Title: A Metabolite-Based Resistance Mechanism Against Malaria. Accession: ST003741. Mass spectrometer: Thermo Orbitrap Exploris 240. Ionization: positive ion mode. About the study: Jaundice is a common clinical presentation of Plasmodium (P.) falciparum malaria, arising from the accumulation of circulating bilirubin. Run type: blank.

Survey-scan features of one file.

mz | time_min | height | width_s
841.6674 | 17.24 | 4.9e4 | 6
803.1581 | 17.24 | 2.1e4 | 6
759.2510 | 17.25 | 4.2e4 | 11
799.5808 | 17.25 | 4.1e4 | 24
893.9949 | 17.25 | 3.2e4 | 8
151.9494 | 17.25 | 1.9e4 | 44
177.1383 | 17.25 | 1.5e4 | 9
759.5012 | 17.27 | 6.3e4 | 9
893.2935 | 17.27 | 3.4e4 | 10
894.4074 | 17.27 | 2.6e4 | 16
192.9759 | 17.28 | 5.4e4 | 60
843.8889 | 17.28 | 4.5e4 | 6
893.5281 | 17.28 | 3.1e4 | 10
759.8508 | 17.28 | 2.4e4 | 6
759.3016 | 17.30 | 7.4e4 | 6
843.8354 | 17.30 | 5.3e4 | 9
759.4523 | 17.30 | 4.7e4 | 6
759.6023 | 17.30 | 4.6e4 | 10
194.9747 | 17.30 | 4.3e4 | 56
893.2355 | 17.30 | 2.9e4 | 11
759.6521 | 17.30 | 2.8e4 | 9
891.9401 | 17.30 | 2.5e4 | 7
842.2229 | 17.30 | 2.2e4 | 5
892.4107 | 17.30 | 2.1e4 | 10
274.9144 | 17.30 | 1.8e4 | 17
799.9438 | 17.30 | 1.6e4 | 9
139.0499 | 17.30 | 1.6e4 | 28
799.0516 | 17.31 | 3.1e4 | 10
798.3146 | 17.31 | 1.9e4 | 10
799.6849 | 17.33 | 3.2e4 | 6
802.5226 | 17.33 | 2.4e4 | 11
723.2401 | 17.33 | 2.4e4 | 6
307.8898 | 17.33 | 1.4e4 | 9
800.5265 | 17.33 | 1.3e4 | 6
299.1824 | 17.33 | 1.3e4 | 9
190.9791 | 17.35 | 9.9e4 | 55
890.7644 | 17.35 | 7.1e4 | 28
757.4015 | 17.35 | 4.8e4 | 11
757.1518 | 17.35 | 4.8e4 | 6
361.8722 | 17.35 | 1.6e4 | 38
114.1276 | 17.35 | 1.5e4 | 35
893.1754 | 17.36 | 3.6e4 | 8
842.8341 | 17.36 | 1.9e4 | 14
442.3368 | 17.36 | 1.4e4 | 11
101.1152 | 17.36 | 1.4e4 | 34
843.0000 | 17.38 | 3.4e4 | 9
114.1105 | 17.38 | 2.2e4 | 45
798.5259 | 17.38 | 1.9e4 | 8
800.3670 | 17.38 | 1.3e4 | 10
126.0548 | 17.39 | 1.6e4 | 43
843.2207 | 17.41 | 1.8e4 | 9
189.0521 | 17.41 | 1.8e4 | 10
98.0598 | 17.41 | 1.2e4 | 54
187.9810 | 17.42 | 1.3e4 | 15
312.2376 | 17.42 | 1.2e4 | 30
235.1538 | 17.44 | 9.6e3 | 8
75.0933 | 17.45 | 4.1e4 | 33
141.1385 | 17.45 | 1.8e4 | 34
207.1588 | 17.45 | 1.1e4 | 11
323.2618 | 17.45 | 9.4e3 | 19
169.0969 | 17.47 | 1.2e4 | 33
174.1122 | 17.47 | 9.9e3 | 7
87.0439 | 17.47 | 9.9e3 | 7
384.3104 | 17.48 | 1.7e4 | 54
286.2373 | 17.48 | 1.4e4 | 131
238.2010 | 17.50 | 2.2e4 | 240
98.0962 | 17.50 | 2.0e4 | 34
169.1333 | 17.50 | 1.3e4 | 59
274.2568 | 17.50 | 1.1e4 | 27
195.1853 | 17.50 | 1.0e4 | 18
163.1228 | 17.50 | 9.8e3 | 11
277.1044 | 17.51 | 1.2e4 | 43
185.1839 | 17.53 | 1.6e4 | 18
417.3763 | 17.53 | 1.3e4 | 62
502.3469 | 17.53 | 1.1e4 | 7
111.0200 | 17.53 | 9.4e3 | 5
157.1333 | 17.54 | 8.3e4 | 38
332.3430 | 17.54 | 1.1e4 | 5
177.9514 | 17.54 | 1.0e4 | 10
217.1908 | 17.56 | 5.0e4 | 82
158.1650 | 17.56 | 2.2e4 | 28
707.4900 | 17.56 | 1.6e4 | 63
280.2114 | 17.56 | 1.3e4 | 24
222.1122 | 17.56 | 1.1e4 | 18
536.1647 | 17.56 | 9.7e3 | 6
101.1071 | 17.58 | 1.5e4 | 31
195.9932 | 17.58 | 1.3e4 | 46
288.2894 | 17.58 | 1.0e4 | 16
132.0653 | 17.58 | 9.7e3 | 46
248.1430 | 17.58 | 9.6e3 | 9
185.1282 | 17.58 | 9.4e3 | 26
200.1642 | 17.59 | 1.1e4 | 95
139.0864 | 17.59 | 1.0e4 | 7
240.1610 | 17.59 | 1.0e4 | 8
273.2533 | 17.61 | 5.7e4 | 196
159.1490 | 17.61 | 4.6e4 | 31
416.3729 | 17.61 | 4.5e4 | 62
214.1799 | 17.61 | 1.6e4 | 133
89.0789 | 17.61 | 1.5e4 | 27
143.1541 | 17.62 | 5.9e4 | 27
156.1493 | 17.62 | 4.2e4 | 26
196.1540 | 17.62 | 3.9e4 | 250
202.1799 | 17.62 | 1.3e4 | 45
186.1962 | 17.62 | 1.2e4 | 19
354.9315 | 17.62 | 1.2e4 | 9
187.1802 | 17.62 | 1.0e4 | 18
173.2010 | 17.62 | 1.0e4 | 18
96.0806 | 17.64 | 1.8e4 | 24
833.2399 | 17.64 | 1.4e4 | 28
177.1384 | 17.64 | 1.1e4 | 59
183.1125 | 17.64 | 1.1e4 | 16
300.2165 | 17.64 | 1.0e4 | 30
158.1367 | 17.64 | 9.8e3 | 6
342.2999 | 17.64 | 9.4e3 | 21
736.5417 | 17.65 | 1.4e4 | 23
158.1173 | 17.65 | 1.3e4 | 38
145.1698 | 17.67 | 2.2e4 | 25
109.0758 | 17.67 | 1.4e4 | 62
224.1854 | 17.67 | 1.0e4 | 12
227.1275 | 17.67 | 1.0e4 | 24
171.1854 | 17.67 | 9.8e3 | 7
832.2393 | 17.68 | 1.8e4 | 35
310.2303 | 17.68 | 1.2e4 | 21
301.2846 | 17.68 | 9.3e3 | 7
394.3419 | 17.70 | 1.7e4 | 26
133.0857 | 17.70 | 1.1e4 | 40
312.2530 | 17.70 | 1.1e4 | 24
834.2377 | 17.70 | 9.9e3 | 26
494.8113 | 17.71 | 3.7e4 | 5
303.8833 | 17.71 | 1.7e4 | 15
231.1700 | 17.71 | 1.0e4 | 36
314.1805 | 17.71 | 9.6e3 | 9
124.0584 | 17.73 | 1.1e4 | 92
285.9083 | 17.74 | 1.4e4 | 78
524.3605 | 17.74 | 1.2e4 | 19
76.1030 | 17.74 | 9.7e3 | 15
280.0963 | 17.76 | 1.0e4 | 26
75.1023 | 17.79 | 1.1e4 | 9
282.1907 | 17.79 | 9.7e3 | 10
502.3471 | 17.79 | 9.5e3 | 6
261.1304 | 17.81 | 1.0e4 | 40
332.3432 | 17.84 | 1.2e4 | 13
332.3434 | 17.88 | 1.2e4 | 7
370.2947 | 17.88 | 1.1e4 | 37
615.4862 | 17.88 | 9.9e3 | 13
186.1122 | 17.93 | 9.8e3 | 31
81.0445 | 17.96 | 1.1e4 | 21
172.1153 | 17.96 | 9.9e3 | 23
142.1224 | 17.96 | 9.4e3 | 31
177.1133 | 17.98 | 1.1e4 | 55
258.2060 | 17.98 | 9.3e3 | 20
312.2295 | 17.99 | 1.0e4 | 29
541.4496 | 17.99 | 1.0e4 | 21
144.1017 | 18.01 | 1.0e4 | 26
227.1275 | 18.01 | 9.8e3 | 26
342.2998 | 18.01 | 9.6e3 | 12
124.0867 | 18.07 | 5.7e4 | 4
74.0989 | 18.07 | 1.3e4 | 7
338.2169 | 18.07 | 9.6e3 | 9
187.1074 | 18.07 | 9.4e3 | 10
74.0979 | 18.09 | 4.7e4 | 5
188.9574 | 18.10 | 9.5e3 | 17
124.0867 | 18.18 | 1.1e5 | 5
131.0813 | 18.18 | 3.8e4 | 14
280.0962 | 18.18 | 1.1e4 | 42
524.3604 | 18.30 | 1.2e4 | 28
124.0867 | 18.32 | 8.6e4 | 6
87.0915 | 18.32 | 5.3e4 | 7
81.0445 | 18.32 | 5.2e4 | 5
103.0864 | 18.32 | 2.9e4 | 12
178.8806 | 18.32 | 9.5e3 | 34
288.0837 | 18.32 | 9.4e3 | 27
96.0806 | 18.35 | 9.8e3 | 48
399.2499 | 18.38 | 9.6e3 | 36
168.1574 | 18.41 | 9.4e3 | 7
300.2529 | 18.43 | 1.2e4 | 144
332.3202 | 18.43 | 1.2e4 | 18
210.1123 | 18.44 | 1.2e4 | 22
342.2999 | 18.44 | 9.9e3 | 12
133.0857 | 18.44 | 9.5e3 | 19
124.0867 | 18.46 | 8.7e4 | 4
131.0813 | 18.46 | 3.3e4 | 7
370.2946 | 18.46 | 1.1e4 | 65
162.9067 | 18.53 | 1.5e4 | 115
332.3436 | 18.53 | 1.3e4 | 9
412.2900 | 18.53 | 9.3e3 | 18
263.0812 | 18.55 | 1.3e4 | 100
288.2165 | 18.55 | 1.2e4 | 31
350.2531 | 18.55 | 9.3e3 | 19
332.3174 | 18.58 | 1.6e4 | 70
179.0925 | 18.58 | 1.5e4 | 11
145.1697 | 18.58 | 9.7e3 | 31
194.1172 | 18.60 | 1.1e5 | 15
502.8492 | 18.60 | 1.0e4 | 15
284.2943 | 18.63 | 1.1e4 | 9
215.9829 | 18.63 | 9.7e3 | 18
376.2688 | 18.64 | 1.4e4 | 96
346.2583 | 18.64 | 1.0e4 | 64
124.0867 | 18.66 | 1.1e5 | 5
110.0711 | 18.66 | 7.7e4 | 6
126.1024 | 18.66 | 6.2e4 | 3
103.0864 | 18.66 | 5.3e4 | 6
112.0867 | 18.66 | 2.7e4 | 8
156.0765 | 18.66 | 2.1e4 | 11
86.0837 | 18.66 | 2.0e4 | 6
328.1962 | 18.66 | 1.0e4 | 30
351.3293 | 18.66 | 9.5e3 | 67
284.9105 | 18.66 | 9.3e3 | 7
81.0445 | 18.67 | 5.1e4 | 5
141.9831 | 18.67 | 1.2e4 | 21
109.0758 | 18.67 | 1.1e4 | 11
396.3313 | 18.67 | 9.5e3 | 33
372.2584 | 18.67 | 9.5e3 | 6
350.2532 | 18.67 | 9.3e3 | 11
385.2985 | 18.69 | 1.3e4 | 50
312.3257 | 18.69 | 1.1e4 | 12
348.2011 | 18.69 | 9.8e3 | 33
382.2430 | 18.70 | 9.6e3 | 17
388.2326 | 18.72 | 1.1e4 | 18
541.4495 | 18.72 | 1.0e4 | 54
422.3470 | 18.72 | 9.3e3 | 32
256.2268 | 18.72 | 9.3e3 | 64
342.2476 | 18.73 | 1.0e4 | 16
258.1696 | 18.73 | 9.6e3 | 53
402.2482 | 18.75 | 1.1e4 | 11
399.2498 | 18.75 | 9.9e3 | 8
284.1700 | 18.76 | 1.2e4 | 94
452.3575 | 18.76 | 1.0e4 | 58
686.1998 | 18.78 | 1.1e4 | 72
342.2998 | 18.78 | 1.1e4 | 55
234.2213 | 18.78 | 9.6e3 | 13
389.3004 | 18.78 | 9.3e3 | 19
432.2948 | 18.80 | 1.3e4 | 54
353.2359 | 18.80 | 9.5e3 | 17
89.0788 | 18.80 | 9.3e3 | 7
194.1172 | 18.81 | 1.0e5 | 10
110.0711 | 18.81 | 1.0e5 | 4
87.0915 | 18.81 | 8.9e4 | 4
128.1180 | 18.81 | 7.9e4 | 6
86.0792 | 18.81 | 7.0e4 | 6
81.0445 | 18.81 | 6.9e4 | 6
103.0864 | 18.81 | 6.3e4 | 4
126.1023 | 18.81 | 5.4e4 | 6
113.0707 | 18.81 | 4.5e4 | 4
112.0867 | 18.81 | 2.6e4 | 6
156.0765 | 18.81 | 2.6e4 | 14
71.0602 | 18.81 | 1.6e4 | 16
440.3575 | 18.81 | 1.1e4 | 28
404.3112 | 18.81 | 1.1e4 | 28
254.1959 | 18.81 | 9.8e3 | 40
298.2219 | 18.83 | 1.0e4 | 34
615.4861 | 18.83 | 9.9e3 | 47
248.1430 | 18.84 | 1.0e4 | 7
358.2218 | 18.84 | 9.9e3 | 9
294.1906 | 18.84 | 9.4e3 | 17
736.5414 | 18.86 | 1.0e4 | 15
406.2429 | 18.86 | 1.0e4 | 44
300.2278 | 18.86 | 9.9e3 | 12
344.2063 | 18.87 | 1.4e4 | 36
109.0758 | 18.87 | 1.2e4 | 6
368.2273 | 18.87 | 1.2e4 | 34
322.1855 | 18.89 | 1.4e4 | 150
327.0076 | 18.89 | 1.1e4 | 106
438.3419 | 18.89 | 1.0e4 | 31
546.3735 | 18.90 | 1.2e4 | 20
314.1958 | 18.92 | 1.1e4 | 59
210.1122 | 18.92 | 1.0e4 | 13
180.1016 | 18.93 | 1.3e4 | 90
199.1186 | 18.93 | 1.2e4 | 19
446.2741 | 18.93 | 9.9e3 | 7
151.0350 | 18.93 | 9.7e3 | 20
144.1017 | 18.97 | 9.7e3 | 46
500.3786 | 19.00 | 1.1e4 | 26
288.1572 | 19.00 | 1.1e4 | 120
181.1696 | 19.00 | 1.1e4 | 31
62.0485 | 19.00 | 9.8e3 | 17
109.0758 | 19.00 | 9.7e3 | 8
225.1958 | 19.00 | 9.6e3 | 32
194.1172 | 19.01 | 1.1e5 | 8
312.2294 | 19.01 | 1.1e4 | 24
382.2429 | 19.01 | 1.0e4 | 25
328.1960 | 19.03 | 9.6e3 | 8
308.2791 | 19.04 | 1.3e4 | 148
338.2169 | 19.04 | 9.7e3 | 7
256.2267 | 19.06 | 1.0e4 | 31
300.2163 | 19.07 | 1.3e4 | 65
402.2480 | 19.07 | 1.0e4 | 24
258.1696 | 19.07 | 9.6e3 | 11
131.0813 | 19.09 | 8.4e4 | 6
87.0915 | 19.09 | 7.0e4 | 6
103.0864 | 19.09 | 4.2e4 | 6
81.0445 | 19.09 | 3.8e4 | 6
332.3178 | 19.09 | 1.7e4 | 38
601.4704 | 19.09 | 1.3e4 | 9
198.1849 | 19.09 | 1.2e4 | 23
378.2481 | 19.09 | 1.2e4 | 70
296.1699 | 19.09 | 9.4e3 | 10
124.0867 | 19.10 | 8.9e4 | 6
181.9880 | 19.12 | 1.2e4 | 68
404.3112 | 19.14 | 1.1e4 | 15
324.2010 | 19.14 | 9.9e3 | 22
332.3199 | 19.15 | 1.3e4 | 12
312.2294 | 19.15 | 1.1e4 | 7
374.2896 | 19.15 | 1.1e4 | 91
394.3156 | 19.15 | 9.9e3 | 16
144.1016 | 19.17 | 1.1e4 | 8
356.2638 | 19.17 | 9.6e3 | 29
372.3467 | 19.17 | 9.5e3 | 10
433.2830 | 19.21 | 1.2e4 | 59
310.2302 | 19.21 | 1.1e4 | 60
142.9909 | 19.21 | 9.6e3 | 15
332.3180 | 19.23 | 1.6e4 | 28
81.0445 | 19.26 | 4.8e4 | 10
86.0836 | 19.26 | 1.6e4 | 20
119.0813 | 19.26 | 1.1e4 | 13
454.3732 | 19.26 | 1.0e4 | 106
169.1333 | 19.26 | 9.9e3 | 9
398.2742 | 19.28 | 9.4e3 | 17
368.2274 | 19.29 | 1.1e4 | 31
172.1152 | 19.29 | 9.9e3 | 45
126.1023 | 19.31 | 1.1e5 | 5
103.0863 | 19.31 | 5.0e4 | 6
71.0602 | 19.31 | 1.8e4 | 23
608.3842 | 19.31 | 1.4e4 | 54
358.2583 | 19.31 | 1.3e4 | 27
297.2896 | 19.31 | 1.1e4 | 69
117.0656 | 19.31 | 1.0e4 | 7
444.3312 | 19.31 | 9.4e3 | 27
153.1384 | 19.32 | 1.0e4 | 41
215.1750 | 19.32 | 9.5e3 | 36
378.3208 | 19.32 | 9.3e3 | 19
372.2739 | 19.34 | 1.3e4 | 97
184.1441 | 19.34 | 1.2e4 | 21
312.2293 | 19.34 | 1.0e4 | 18
385.2984 | 19.34 | 9.4e3 | 17
262.0733 | 19.34 | 9.4e3 | 10
201.1595 | 19.35 | 9.4e3 | 39
285.9082 | 19.37 | 1.0e4 | 40
168.1574 | 19.37 | 9.5e3 | 18
500.3786 | 19.37 | 9.3e3 | 17
217.1043 | 19.38 | 1.1e4 | 42
131.0813 | 19.41 | 6.7e4 | 4
412.2901 | 19.41 | 1.1e4 | 24
245.1137 | 19.41 | 1.1e4 | 67
284.1700 | 19.43 | 1.1e4 | 30
268.2115 | 19.43 | 9.9e3 | 12
169.1333 | 19.46 | 1.1e4 | 22
242.1747 | 19.46 | 1.1e4 | 4
234.2213 | 19.46 | 1.1e4 | 47
87.0914 | 19.48 | 1.1e5 | 4
131.0813 | 19.48 | 8.2e4 | 4
81.0445 | 19.48 | 6.1e4 | 4
284.3308 | 19.48 | 1.2e4 | 40
394.3158 | 19.48 | 9.5e3 | 17
422.3469 | 19.49 | 1.1e4 | 54
179.0925 | 19.51 | 2.8e4 | 7
327.2009 | 19.51 | 1.0e4 | 13
288.2165 | 19.52 | 1.2e4 | 25
329.0046 | 19.52 | 1.0e4 | 70
86.0792 | 19.54 | 8.2e4 | 6
126.1023 | 19.54 | 7.3e4 | 5
103.0864 | 19.54 | 7.0e4 | 5
87.0551 | 19.54 | 3.4e4 | 6
112.0867 | 19.54 | 3.0e4 | 11
163.0976 | 19.54 | 2.5e4 | 7
74.0982 | 19.54 | 1.8e4 | 14
128.0816 | 19.54 | 1.2e4 | 18
133.0857 | 19.54 | 1.1e4 | 64
177.1132 | 19.54 | 1.1e4 | 16
81.0445 | 19.55 | 6.0e4 | 6
113.0707 | 19.55 | 3.8e4 | 10
378.2480 | 19.57 | 9.9e3 | 13
328.1961 | 19.57 | 9.8e3 | 6
215.9830 | 19.58 | 1.1e4 | 8
262.0732 | 19.58 | 1.0e4 | 11
332.3177 | 19.61 | 1.9e4 | 21
832.2388 | 19.61 | 1.3e4 | 95
274.1646 | 19.61 | 1.1e4 | 4
389.3005 | 19.61 | 1.0e4 | 40
102.0547 | 19.66 | 9.5e3 | 14
152.0703 | 19.68 | 9.6e3 | 31
332.3188 | 19.69 | 1.7e4 | 26
225.1958 | 19.69 | 9.4e3 | 15
286.2008 | 19.72 | 1.2e4 | 18
270.1907 | 19.75 | 1.3e4 | 65
142.9909 | 19.75 | 9.8e3 | 19
180.1016 | 19.77 | 1.2e4 | 26
198.1849 | 19.78 | 1.1e4 | 28
74.0976 | 19.80 | 4.1e4 | 30
388.2326 | 19.82 | 9.6e3 | 12
248.1430 | 19.85 | 9.7e3 | 7
81.0445 | 19.86 | 9.0e4 | 4
87.0914 | 19.86 | 8.7e4 | 6
103.0864 | 19.86 | 6.0e4 | 6
126.1023 | 19.86 | 4.9e4 | 7
113.0707 | 19.86 | 4.8e4 | 6
112.0867 | 19.86 | 2.5e4 | 7
153.1132 | 19.86 | 2.1e4 | 5
128.0816 | 19.86 | 9.9e3 | 6
444.3312 | 19.91 | 1.1e4 | 10
438.3418 | 19.91 | 1.0e4 | 29
